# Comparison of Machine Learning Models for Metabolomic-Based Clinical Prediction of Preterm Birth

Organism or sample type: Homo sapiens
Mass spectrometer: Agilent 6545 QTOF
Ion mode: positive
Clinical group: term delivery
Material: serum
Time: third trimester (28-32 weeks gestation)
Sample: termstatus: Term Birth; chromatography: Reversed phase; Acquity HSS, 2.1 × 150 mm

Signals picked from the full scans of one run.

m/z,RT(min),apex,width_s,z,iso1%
283.223,10.69,1.8e3,5,1,18
567.887,10.70,1.5e3,13,-,-
311.197,10.71,1.7e3,7,-,-
466.289,10.71,6.6e2,11,-,-
559.373,10.71,6.2e2,13,2,56
693.474,10.72,2.9e3,10,-,-
571.368,10.72,9.9e2,13,-,-
687.939,10.72,8.2e2,13,-,-
503.353,10.72,7.0e2,8,-,-
371.275,10.73,9.2e2,10,-,-
570.866,10.73,2.8e3,12,1,11
91.504,10.74,3.1e3,162,-,-
694.477,10.74,9.2e2,10,-,-
883.594,10.75,1.0e3,10,-,-
568.388,10.75,9.3e2,13,2,39
450.814,10.76,1.3e3,12,2,51
331.186,10.77,3.9e3,4,1,18
451.280,10.78,6.2e2,12,-,-
529.329,10.78,5.8e2,12,-,-
281.172,10.79,1.5e3,5,-,-
465.244,10.79,7.7e2,6,-,-
335.124,10.79,1.5e3,4,1,20
665.926,10.79,1.2e3,12,2,52
454.295,10.79,8.1e2,10,-,-
367.187,10.80,1.2e3,5,-,-
567.349,10.80,1.9e3,5,1,29
665.425,10.82,1.7e3,14,-,-
537.360,10.82,6.5e2,11,-,-
545.874,10.82,1.5e3,14,2,73
295.166,10.84,1.0e3,4,-,-
409.197,10.85,2.5e3,4,1,26
514.653,10.85,5.9e2,14,-,-
508.375,10.85,1.1e3,8,-,-
428.801,10.87,7.5e2,12,2,56
431.279,10.87,3.2e3,12,2,47
643.412,10.87,2.1e3,14,2,74
649.448,10.89,1.7e3,10,-,-
314.304,10.90,1.5e3,3,-,-
354.263,10.90,1.8e3,3,1,17
70.991,10.90,1.5e3,97,-,-
518.367,10.90,9.8e2,3,1,32
269.246,10.90,8.8e2,3,-,-
644.415,10.90,6.3e2,13,-,-
309.204,10.90,6.1e2,3,-,-
389.265,10.90,5.9e2,7,-,-
339.157,10.92,2.5e3,4,1,18
839.568,10.92,1.3e3,10,1,40
517.273,10.92,8.1e2,2,-,-
695.395,10.92,7.2e2,2,-,-
465.244,10.92,2.4e3,3,1,21
239.131,10.92,6.9e2,3,-,-
369.126,10.93,1.0e3,2,-,-
523.861,10.93,1.5e3,12,1,22
315.228,10.93,1.3e3,9,1,29
640.934,10.94,8.5e2,11,-,-
383.203,10.94,6.6e2,4,-,-
526.840,10.94,2.7e3,13,1,9
200.083,10.94,8.6e2,5,-,-
325.219,10.94,8.1e2,6,-,-
57.069,10.94,7.7e2,4,-,-
363.110,10.94,7.4e2,4,-,-
524.362,10.95,9.1e2,12,-,-
324.216,10.96,4.9e3,5,-,-
526.339,10.96,4.6e3,14,1,21
411.092,10.96,1.4e3,3,1,30
515.347,10.96,6.6e2,13,-,-
409.197,10.98,2.2e3,5,1,27
205.085,10.98,6.2e2,5,-,-
618.921,11.01,9.1e2,13,-,-
591.405,11.02,8.6e2,4,-,-
621.399,11.03,2.4e3,13,2,62
795.542,11.03,1.3e3,11,-,-
409.767,11.03,7.4e2,10,-,-
716.459,11.04,6.3e2,13,-,-
547.379,11.04,1.2e3,4,1,40
354.263,11.04,8.3e2,4,-,-
622.401,11.04,6.8e2,14,-,-
796.545,11.04,6.0e2,11,-,-
353.207,11.05,1.6e3,4,-,-
501.848,11.05,1.4e3,12,2,49
409.265,11.06,1.8e3,11,-,-
503.354,11.06,1.9e3,4,-,-
485.303,11.06,6.4e2,12,-,-
505.328,11.07,7.1e2,14,2,46
504.326,11.08,4.3e3,12,2,56
605.421,11.08,8.9e2,8,-,-
331.223,11.09,8.9e2,5,-,-
459.328,11.09,3.1e3,4,1,20
599.386,11.10,2.9e3,12,1,24
291.228,11.10,1.1e3,4,-,-
415.302,11.11,4.5e3,4,1,21
596.908,11.11,1.1e3,11,2,51
599.887,11.13,1.6e3,13,-,-
166.070,11.13,6.0e2,4,-,-
186.583,11.13,1.7e3,4,2,21
297.239,11.14,1.1e3,11,-,-
694.446,11.14,7.5e2,13,-,-
480.337,11.17,6.0e2,14,-,-
483.317,11.19,6.7e2,11,-,-
479.834,11.19,1.1e3,12,-,-
578.375,11.20,7.4e2,12,-,-
482.314,11.20,3.9e3,11,2,44
361.176,11.20,2.0e3,6,-,-
751.515,11.21,1.2e3,10,-,-
581.364,11.22,1.3e3,4,1,26
574.895,11.22,9.9e2,13,2,57
301.213,11.24,6.2e2,9,-,-
577.373,11.24,2.7e3,13,2,67
349.176,11.27,1.5e3,4,1,23
672.433,11.27,1.0e3,14,2,71
391.186,11.28,9.4e2,4,-,-
479.260,11.30,8.8e2,7,-,-
439.188,11.31,1.4e3,4,1,29
385.167,11.31,6.4e2,4,-,-
535.321,11.31,6.0e2,3,-,-
211.112,11.32,7.1e2,4,-,-
509.307,11.33,1.9e3,7,1,24
329.243,11.33,7.5e2,3,-,-
457.821,11.33,6.6e2,12,2,49
555.360,11.34,2.6e3,13,1,22
361.176,11.34,1.8e3,8,-,-
460.299,11.35,2.3e3,11,2,51
321.239,11.35,9.0e2,5,-,-
375.249,11.35,6.8e2,6,-,-
552.882,11.36,1.3e3,8,2,48
650.420,11.36,1.1e3,14,2,87
341.264,11.36,7.2e2,6,-,-
555.861,11.37,1.6e3,12,-,-
707.489,11.41,8.3e2,10,-,-
649.447,11.41,7.7e2,6,-,-
313.213,11.43,3.3e3,4,-,-
479.260,11.45,3.9e3,4,1,24
605.421,11.45,9.5e2,6,-,-
327.228,11.46,2.2e3,4,1,22
502.336,11.46,1.1e3,4,1,42
350.303,11.47,6.1e2,4,-,-
723.427,11.47,1.3e3,3,1,35
530.869,11.47,9.6e2,11,-,-
201.976,11.48,1.1e3,84,-,-
628.908,11.50,8.2e2,13,-,-
561.396,11.50,1.2e3,6,1,29
325.213,11.51,2.9e3,5,1,21
303.230,11.51,1.6e3,4,1,18
353.172,11.51,7.6e2,3,-,-
524.369,11.51,6.1e2,10,-,-
348.288,11.51,1.3e3,4,1,26
628.406,11.51,1.2e3,15,1,34
438.286,11.52,1.1e3,12,-,-
517.369,11.53,1.0e3,6,1,33
531.370,11.53,5.9e2,15,-,-
533.346,11.53,2.0e3,13,2,59
473.343,11.55,1.0e3,6,-,-
438.788,11.55,5.9e2,12,-,-
429.317,11.57,1.0e3,6,1,34
111.020,11.61,7.2e2,35,-,-
603.916,11.61,6.0e2,15,2,62
512.502,11.61,1.8e3,6,1,31
385.291,11.61,6.9e2,6,-,-
606.394,11.62,1.2e3,13,-,-
511.334,11.62,1.6e3,13,2,59
508.856,11.65,6.7e2,11,-,-
606.895,11.66,7.6e2,13,-,-
448.289,11.66,8.4e2,4,-,-
228.232,11.68,3.3e3,4,1,14
311.218,11.69,1.2e3,4,-,-
376.317,11.69,1.3e3,5,1,29
549.338,11.71,1.6e3,3,1,32
493.276,11.72,3.2e3,3,1,22
584.882,11.74,8.0e2,11,-,-
297.239,11.75,3.0e3,4,1,16
429.317,11.75,7.7e2,4,-,-
341.264,11.76,2.1e3,3,1,17
315.229,11.76,1.7e3,4,1,22
584.381,11.76,1.2e3,12,-,-
385.291,11.76,1.0e3,4,-,-
199.169,11.78,1.5e3,4,-,-
111.117,11.78,1.2e3,4,-,-
481.348,11.79,1.6e3,3,1,24
332.279,11.79,1.1e3,5,-,-
489.321,11.79,1.1e3,12,2,50
313.233,11.82,1.1e3,4,-,-
303.230,11.83,6.2e2,4,-,-
359.150,11.83,1.1e3,4,-,-
657.427,11.86,5.8e2,13,-,-
562.367,11.89,9.8e2,13,-,-
364.284,11.90,6.0e2,3,-,-
472.304,11.91,1.4e3,3,-,-
449.228,11.91,8.9e2,3,-,-
609.395,11.91,5.8e2,2,-,-
335.150,11.92,3.4e3,3,1,22
279.230,11.93,9.7e2,4,-,-
709.412,11.93,6.9e2,3,1,38
496.361,11.93,9.8e2,3,1,26
466.533,11.94,1.6e3,6,1,38
473.286,11.94,1.6e3,4,1,31
562.869,11.94,5.8e2,13,-,-
355.281,11.99,1.4e3,10,-,-
467.307,11.99,6.5e2,10,-,-
374.302,11.99,8.7e2,7,-,-
444.330,11.99,7.2e2,4,-,-
311.254,12.00,1.9e3,7,1,19
421.254,12.01,9.4e2,6,-,-
540.533,12.01,2.9e3,6,1,34
498.377,12.02,8.8e2,4,-,-
509.380,12.03,2.5e3,3,1,26
370.186,12.03,6.6e2,4,-,-
489.353,12.03,3.5e3,3,1,24
475.301,12.03,3.0e3,3,1,28
326.161,12.03,1.0e3,5,-,-
533.379,12.03,8.5e2,5,-,-
511.335,12.03,8.3e2,4,-,-
751.458,12.03,8.1e2,2,1,40
226.951,12.04,1.9e3,3,-,-
158.963,12.04,1.3e3,5,-,-
90.976,12.04,1.3e3,3,-,-
432.330,12.04,1.2e3,3,1,35
527.255,12.04,1.0e3,3,-,-
140.068,12.04,1.0e3,7,-,-
575.411,12.04,9.5e2,7,-,-
619.437,12.04,8.4e2,6,-,-
415.304,12.04,8.1e2,3,-,-
497.283,12.04,7.8e2,3,-,-
487.338,12.04,7.8e2,4,1,37
491.369,12.04,7.5e2,4,-,-
421.109,12.04,7.5e2,3,-,-
463.337,12.04,6.1e2,4,-,-
461.322,12.05,5.9e2,6,-,-
537.339,12.05,1.9e3,3,1,26
485.111,12.06,2.6e3,3,1,37
795.485,12.06,1.5e3,4,1,37
507.363,12.06,8.1e2,5,-,-
507.292,12.06,4.1e3,5,1,25
508.187,12.07,7.4e2,4,1,50
475.337,12.07,6.7e2,6,-,-
531.380,12.09,1.3e3,5,1,32
530.367,12.10,1.7e3,4,-,-
443.332,12.13,1.2e3,7,1,29
487.358,12.13,1.1e3,7,-,-
123.092,12.14,1.3e3,142,-,-
118.122,12.15,9.5e2,54,-,-
399.307,12.15,7.9e2,7,-,-
146.980,12.16,3.7e3,89,-,-
103.955,12.16,2.4e3,83,-,-
124.087,12.16,1.3e3,31,-,-
105.953,12.16,1.1e3,16,-,-
329.246,12.20,3.6e3,3,1,23
374.213,12.20,7.7e2,5,-,-
333.275,12.21,8.2e2,5,-,-
586.430,12.23,1.2e3,4,1,31
373.210,12.24,3.5e3,5,-,-
509.380,12.24,1.7e3,4,1,35
585.336,12.24,1.1e3,3,-,-
441.199,12.24,1.2e3,5,1,27
531.363,12.24,6.1e2,4,-,-
311.150,12.25,2.4e3,5,1,16
535.395,12.26,8.5e2,4,-,-
461.322,12.26,7.5e2,4,-,-
487.338,12.26,7.1e2,6,-,-
313.146,12.27,8.0e2,6,-,-
481.348,12.27,5.9e2,3,-,-
379.137,12.27,7.5e2,6,-,-
520.579,12.29,1.0e3,12,-,-
467.275,12.30,1.1e3,5,1,28
490.352,12.31,3.1e3,3,-,-
145.954,12.31,1.0e3,12,-,-
491.362,12.31,9.7e2,7,-,-
115.964,12.31,6.7e2,14,-,-
100.956,12.32,1.0e3,14,-,-
832.576,12.32,1.6e3,2,1,50
451.302,12.35,1.1e3,3,-,-
349.210,12.36,2.2e3,3,1,21
429.152,12.36,1.1e3,6,-,-
515.369,12.36,6.0e2,12,-,-
485.322,12.36,5.8e2,3,-,-
535.395,12.36,1.5e3,5,-,-
140.068,12.36,1.3e3,4,-,-
417.197,12.36,1.1e3,4,-,-
557.378,12.37,6.6e2,5,-,-
489.353,12.37,1.3e3,5,-,-
508.580,12.38,1.0e3,8,1,44
365.159,12.38,8.4e2,5,-,-
737.443,12.41,1.6e3,2,1,38
760.519,12.41,6.2e2,2,-,-
99.969,12.42,1.3e3,6,-,-
143.959,12.42,2.5e3,6,-,-
140.995,12.42,9.1e2,7,-,-
521.307,12.42,8.7e2,5,-,-
98.961,12.43,2.7e3,13,-,-
139.987,12.43,8.5e2,13,-,-
544.383,12.43,8.3e2,3,1,39
381.203,12.43,8.2e2,5,-,-
282.278,12.43,6.0e2,5,-,-
637.303,12.43,1.9e3,4,1,33
654.330,12.43,1.0e3,4,1,34
126.967,12.44,6.2e2,13,-,-
548.393,12.46,1.8e3,3,1,36
340.165,12.46,1.2e3,6,-,-
525.317,12.47,4.3e3,3,1,28
451.301,12.47,1.2e3,3,-,-
568.564,12.47,7.0e2,10,-,-
140.068,12.47,1.9e3,6,-,-
435.270,12.47,8.3e2,3,-,-
343.221,12.48,8.1e2,4,-,-
744.263,12.48,6.6e2,3,-,-
529.346,12.48,6.2e2,3,-,-
489.353,12.48,3.7e3,5,1,23
513.353,12.48,2.5e3,2,1,32
559.395,12.48,2.0e3,4,1,31
226.951,12.48,1.6e3,6,-,-
507.364,12.48,1.2e3,3,1,28
515.368,12.48,1.1e3,4,1,29
325.210,12.48,1.0e3,3,-,-
707.374,12.48,8.5e2,4,1,40
517.384,12.48,7.6e2,6,-,-
425.136,12.48,7.0e2,3,-,-
539.368,12.48,6.6e2,4,-,-
541.384,12.48,6.6e2,5,-,-
473.140,12.48,6.5e2,4,-,-
557.378,12.49,3.7e3,3,1,27
485.321,12.49,2.4e3,5,1,23
561.410,12.49,1.8e3,5,1,30
405.153,12.49,1.4e3,7,-,-
281.247,12.49,1.3e3,4,-,-
461.322,12.49,9.9e2,3,-,-
353.265,12.49,9.3e2,3,-,-
303.153,12.49,8.5e2,4,-,-
491.368,12.49,8.3e2,4,-,-
533.378,12.49,8.2e2,5,-,-
341.159,12.49,8.1e2,8,-,-
579.360,12.49,7.3e2,4,-,-
507.302,12.49,6.3e2,4,-,-
90.976,12.49,1.5e3,4,-,-
437.192,12.49,1.2e3,8,-,-
393.197,12.49,7.4e2,4,-,-
475.337,12.49,6.6e2,4,-,-
511.335,12.50,1.3e3,5,-,-
553.343,12.51,1.5e3,3,1,29
635.484,12.51,8.1e2,4,-,-
487.338,12.51,3.2e3,6,1,26
532.455,12.52,8.6e2,3,-,-
577.369,12.53,1.2e3,3,1,29
381.203,12.54,1.2e3,5,-,-
486.413,12.54,6.1e2,6,-,-
477.354,12.56,1.0e3,3,1,31
510.413,12.56,7.5e2,4,-,-
376.317,12.59,1.2e3,6,-,-
548.611,12.59,8.4e2,13,1,39
145.954,12.60,1.0e3,19,-,-
184.985,12.61,4.8e3,12,-,-
243.884,12.62,9.0e2,10,-,-
143.958,12.62,2.4e3,12,-,-
99.969,12.63,1.3e3,10,-,-
114.956,12.63,6.0e2,11,-,-
140.995,12.64,9.4e2,11,-,-
536.611,12.65,8.8e2,13,-,-
284.910,12.66,7.0e2,9,-,-
387.181,12.68,6.9e2,3,-,-
487.338,12.72,8.5e2,3,-,-
363.182,12.73,4.5e3,3,1,19
502.351,12.73,1.5e3,3,1,35
479.275,12.73,7.0e2,4,-,-
561.411,12.74,1.3e3,7,1,35
574.408,12.75,7.8e2,3,1,39
491.309,12.76,7.3e2,5,-,-
558.398,12.77,2.8e3,3,1,34
535.323,12.77,2.6e3,3,1,23
431.382,12.79,5.9e2,3,-,-
408.307,12.79,7.5e2,3,-,-
502.387,12.85,1.5e3,4,1,31
469.387,12.89,2.9e3,3,1,26
514.445,12.89,2.3e3,4,1,33
521.418,12.89,1.1e3,7,1,35
584.486,12.93,1.5e3,2,1,32
582.205,12.93,9.9e2,2,1,47
559.129,12.94,9.7e2,2,-,-
408.306,12.94,7.0e2,3,-,-
535.333,12.95,1.2e3,8,1,29
542.384,12.95,1.2e3,4,-,-
563.366,12.95,6.1e2,6,-,-
489.353,12.95,3.2e3,5,1,26
613.367,12.95,2.2e3,7,1,31
511.335,12.95,1.8e3,5,1,33
541.384,12.95,1.7e3,5,-,-
605.377,12.95,1.4e3,3,1,27
543.399,12.95,1.2e3,7,1,33
581.375,12.95,8.7e2,4,-,-
559.394,12.96,3.9e3,3,1,27
519.307,12.96,2.3e3,3,1,38
516.372,12.96,8.1e2,6,-,-
535.395,12.96,6.5e2,7,-,-
226.951,12.97,4.7e3,7,-,-
90.976,12.98,3.0e3,6,-,-
437.192,12.98,1.5e3,16,-,-
401.135,12.98,1.2e3,4,1,31
675.378,12.98,9.4e2,3,1,31
515.369,12.98,3.1e3,6,-,-
301.210,12.98,1.2e3,4,-,-
158.964,12.99,2.5e3,7,-,-
449.140,12.99,9.3e2,6,-,-
491.308,12.99,6.8e2,4,-,-
